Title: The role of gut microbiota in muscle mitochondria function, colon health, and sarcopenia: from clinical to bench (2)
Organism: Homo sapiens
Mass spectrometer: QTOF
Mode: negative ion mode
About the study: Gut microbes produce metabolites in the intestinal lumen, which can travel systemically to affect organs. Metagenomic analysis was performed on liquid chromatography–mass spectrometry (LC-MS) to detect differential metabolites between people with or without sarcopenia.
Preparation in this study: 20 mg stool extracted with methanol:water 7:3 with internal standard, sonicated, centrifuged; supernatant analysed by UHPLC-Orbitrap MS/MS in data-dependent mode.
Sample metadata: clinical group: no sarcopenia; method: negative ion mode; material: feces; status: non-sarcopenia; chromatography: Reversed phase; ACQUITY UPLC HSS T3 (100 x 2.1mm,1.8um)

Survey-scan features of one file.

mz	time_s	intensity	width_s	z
193.815	300	5.5e2	111	-
141.017	301	8.4e2	34	-
201.889	301	3.3e2	16	-
103.920	301	3.0e2	4	-
443.174	302	4.9e2	2	-
257.139	302	3.2e2	4	-
254.949	302	3.0e2	4	-
427.269	303	3.5e2	2	-
173.013	303	3.2e2	11	-
119.037	303	2.7e2	4	-
180.831	303	2.8e2	4	-
189.956	303	2.7e2	7	-
301.202	304	4.6e2	13	-
355.925	304	8.5e2	3	-
317.951	304	5.5e2	3	-
194.956	304	4.1e2	30	-
383.153	305	1.1e3	3	-
252.572	305	1.0e3	8	2
353.927	305	8.5e2	3	-
127.871	305	4.1e2	30	-
223.840	305	9.6e2	77	-
203.832	306	6.8e2	74	-
245.895	306	4.2e2	31	-
247.155	306	3.6e2	19	-
243.160	306	3.5e2	10	-
173.085	306	3.3e2	7	-
450.295	306	4.8e2	16	-
337.165	307	8.4e2	3	-
211.134	307	4.7e2	2	-
177.845	307	4.6e2	74	-
113.098	307	2.9e2	3	-
261.813	308	3.0e2	3	-
376.102	308	7.4e2	3	-
313.108	308	5.7e2	4	-
390.057	308	4.9e2	3	-
407.280	309	4.7e2	5	-
427.269	309	3.9e2	2	-
363.942	309	3.3e2	8	-
215.129	309	2.7e2	4	-
94.981	309	2.5e2	5	-
304.078	309	1.0e3	3	-
489.211	309	7.2e2	5	-
256.822	309	5.8e2	55	-
179.841	310	5.0e2	84	-
273.077	310	5.0e2	4	-
447.204	310	9.8e2	4	-
129.092	310	4.3e2	15	-
217.850	311	4.8e2	77	-
213.113	311	4.3e2	6	-
565.320	311	4.0e2	2	-
315.180	311	9.5e2	3	-
115.077	311	7.8e2	4	-
268.953	311	2.8e2	5	-
393.194	312	6.0e2	9	-
343.211	312	2.9e2	3	-
399.184	313	6.8e2	3	-
297.983	313	5.7e2	30	-
222.833	313	4.9e2	7	-
569.313	313	3.0e2	3	-
273.170	314	5.9e2	3	-
299.979	314	3.8e2	22	-
335.149	315	4.8e2	2	-
341.196	316	5.5e2	3	-
405.263	316	3.7e2	2	-
228.160	316	3.4e2	2	-
381.227	317	8.9e2	3	-
168.030	317	6.6e2	10	-
303.171	317	9.3e2	2	-
319.165	317	5.5e2	8	-
257.168	317	3.3e2	2	-
307.072	318	8.2e2	3	-
373.186	318	5.2e2	4	-
288.039	318	1.0e3	2	-
212.054	318	7.5e2	2	-
287.918	318	5.1e2	2	-
185.035	318	4.1e2	2	-
289.915	318	3.9e2	2	-
492.294	319	3.9e2	8	-
370.067	319	3.3e2	2	-
119.947	319	4.8e2	80	-
269.954	319	2.9e2	4	-
421.258	320	5.5e2	4	-
474.132	320	4.3e2	3	-
268.953	320	4.0e2	60	-
344.995	320	3.8e2	4	-
197.963	320	3.2e2	4	-
105.071	321	1.0e3	4	-
285.035	321	8.0e2	3	-
312.998	321	7.7e2	4	-
209.016	321	7.1e2	4	-
285.980	321	5.5e2	4	-
232.064	321	4.9e2	4	-
191.049	321	3.8e2	2	-
284.978	321	3.5e2	2	-
78.959	321	3.0e2	13	-
215.129	321	2.8e2	7	-
333.947	321	2.6e2	3	-
269.010	321	1.1e3	4	-
381.119	321	7.5e2	3	-
313.896	321	6.7e2	4	-
